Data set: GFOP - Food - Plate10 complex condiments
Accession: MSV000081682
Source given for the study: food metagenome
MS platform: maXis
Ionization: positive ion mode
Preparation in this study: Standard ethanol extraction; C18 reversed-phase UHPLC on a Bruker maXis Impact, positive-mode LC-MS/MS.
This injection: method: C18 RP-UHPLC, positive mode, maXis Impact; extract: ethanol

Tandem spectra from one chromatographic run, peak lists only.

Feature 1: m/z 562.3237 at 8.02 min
**high** 147.0475
**mid** 145.0672, 189.0938, 191.0739, 239.0950
**low** 77.0069, 89.0599, 95.0163, 103.0196, 121.0308, 133.0837, 146.0731, 148.0494, 149.0470, 165.0535, 233.1250, 240.0930, 365.2044, 419.3530

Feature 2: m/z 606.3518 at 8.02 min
**high** 147.0466
**mid** 145.0662, 189.0940, 191.0713, 239.0950
**low** 95.0147, 133.0856, 148.0439, 165.0560, 221.0854, 235.1007, 341.3000, 409.2207

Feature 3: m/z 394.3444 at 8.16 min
**high** 362.3165
**mid** 291.2837, 363.3179, 394.3419
**low** 95.0833, 114.0668, 195.1205, 252.2697, 292.2823, 334.3245

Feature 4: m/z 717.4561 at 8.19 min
**high** 717.4537
**low** 184.0760, 335.1868, 335.2231, 341.3056, 349.1990, 377.2623, 391.2444, 505.2348, 533.3845, 657.3835

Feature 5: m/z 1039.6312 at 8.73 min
**high** 1039.6309
**low** 105.0697, 123.0782, 149.0934, 159.1202, 184.0759, 221.1578, 273.1853, 274.1907, 291.1955, 292.1990, 309.2152, 309.2805, 349.2018, 366.2314, 383.2506, 655.4208, 713.4189, 714.4218, 1035.6589, 1036.6827

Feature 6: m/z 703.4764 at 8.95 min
**high** 703.4753
**mid** 184.0739, 335.2199
**low** 336.2229, 391.2372, 392.2597, 644.4277, 701.4785

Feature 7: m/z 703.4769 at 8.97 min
**high** 703.4729
**mid** 184.0734
**low** 335.2185, 365.3032, 391.2393, 701.4775

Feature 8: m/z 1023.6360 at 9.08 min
**high** 1023.6371
**low** 159.1164, 291.1938, 349.1968, 697.4191, 713.4243, 714.4297

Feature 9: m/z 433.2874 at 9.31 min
**high** 386.3169
**mid** 165.0893, 178.0973, 216.1352, 231.1473, 387.3157, 433.2856
**low** 95.0598, 140.0815, 152.0791, 176.0784, 188.1093, 202.1228, 358.3217, 375.1960

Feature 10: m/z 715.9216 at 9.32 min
**high** 186.0758, 204.0865, 264.2690
**mid** 126.0542, 138.0539, 144.0657, 168.0656, 265.2730, 282.2793, 520.5080, 521.5134
**low** 98.0618, 127.0570, 184.0728, 187.0766, 205.0912, 252.2737, 283.2816, 407.1676, 490.5115, 502.4998, 503.5094, 522.5175, 575.5035

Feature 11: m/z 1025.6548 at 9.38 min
**high** 1025.6528
**low** 123.0808, 133.0969, 221.1575, 273.1823, 277.2184, 291.1958, 292.2036, 296.2297, 349.1949, 536.3710, 699.4498, 700.4554, 713.4393

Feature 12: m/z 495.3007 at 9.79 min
**high** 495.2992
**mid** 184.0746

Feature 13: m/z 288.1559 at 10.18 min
**high** 201.0550
**mid** 115.0536, 135.0448, 143.0502, 171.0426, 173.0616, 202.0567
**low** 112.0743, 116.0573, 117.0683, 138.0919, 172.0478, 286.1416, 288.1602

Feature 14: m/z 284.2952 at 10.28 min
**high** 201.0549
**mid** 115.0537, 135.0451, 143.0505, 171.0427, 228.8971
**low** 115.9644, 116.9647, 151.0974, 173.0590, 202.0534, 210.8799, 230.8753, 284.2954

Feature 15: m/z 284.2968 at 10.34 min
**high** 201.0551
**mid** 115.0532, 135.0434, 143.0485, 171.0459, 202.0598
**low** 116.9720, 133.9757, 151.1023, 159.0437, 173.0549, 228.8961, 284.2940

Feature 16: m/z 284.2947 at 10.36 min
**high** 201.0540
**mid** 115.0544, 135.0430, 143.0486, 171.0448
**low** 112.0763, 115.9665, 151.0987, 159.0439, 172.0470, 173.0605, 202.0596, 210.8808, 228.8902, 233.9009, 238.8771, 251.9085

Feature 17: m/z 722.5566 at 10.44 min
**high** 722.5544
**low** 184.0738, 282.2766, 283.2852, 339.2914

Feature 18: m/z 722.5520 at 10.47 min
**high** 722.5551
**low** 184.0715, 203.0541, 282.2822, 283.2849, 539.5236

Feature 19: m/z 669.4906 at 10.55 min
**high** 669.4915
**low** 227.2032, 228.2083, 275.2036, 622.0326, 666.5259, 667.5315

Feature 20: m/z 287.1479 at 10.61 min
**high** 135.0440, 201.0547
**mid** 115.0546, 143.0487, 171.0430, 202.0563
**low** 131.0470, 133.9718, 136.0461, 138.0930, 144.0527, 151.0963, 159.0448, 173.0599, 210.8845, 215.1075, 217.8858, 228.8910, 230.8676, 230.8949, 233.8971, 235.9001, 240.8762, 246.9068, 287.1489

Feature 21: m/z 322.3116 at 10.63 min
**high** 322.3105
**mid** 294.3156
**low** 112.0756, 125.0841, 295.3175

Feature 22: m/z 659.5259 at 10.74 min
**high** 657.5038, 659.5239
**low** 355.2863, 375.2545, 409.3315, 549.4901, 550.4988, 656.4930, 657.4026

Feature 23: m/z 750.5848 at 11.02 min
**high** 750.5851

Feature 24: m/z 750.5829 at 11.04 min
**high** 750.5850
**low** 184.0747

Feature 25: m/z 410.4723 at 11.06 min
**high** 410.4715
**mid** 408.3234
**low** 89.6366, 408.4272

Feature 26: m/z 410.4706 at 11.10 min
**high** 410.4726
**mid** 186.1861, 408.3259
**low** 242.2509, 408.4141

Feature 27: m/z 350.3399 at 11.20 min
**high** 350.3414
**low** 110.0592, 322.3435, 323.3455

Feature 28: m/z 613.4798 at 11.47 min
**high** 613.4790
**low** 612.5333, 613.3124, 613.3799

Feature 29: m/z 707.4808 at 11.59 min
**high** 639.4960
**mid** 640.5005, 641.5065
**low** 337.2742, 669.4415

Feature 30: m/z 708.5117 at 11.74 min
**high** 495.2669, 551.3297, 607.3916, 608.3942, 663.4540
**mid** 439.2023, 496.2697, 552.3325, 664.4583
**low** 497.2745, 553.3340, 609.3994, 639.5021, 665.4623, 708.5117
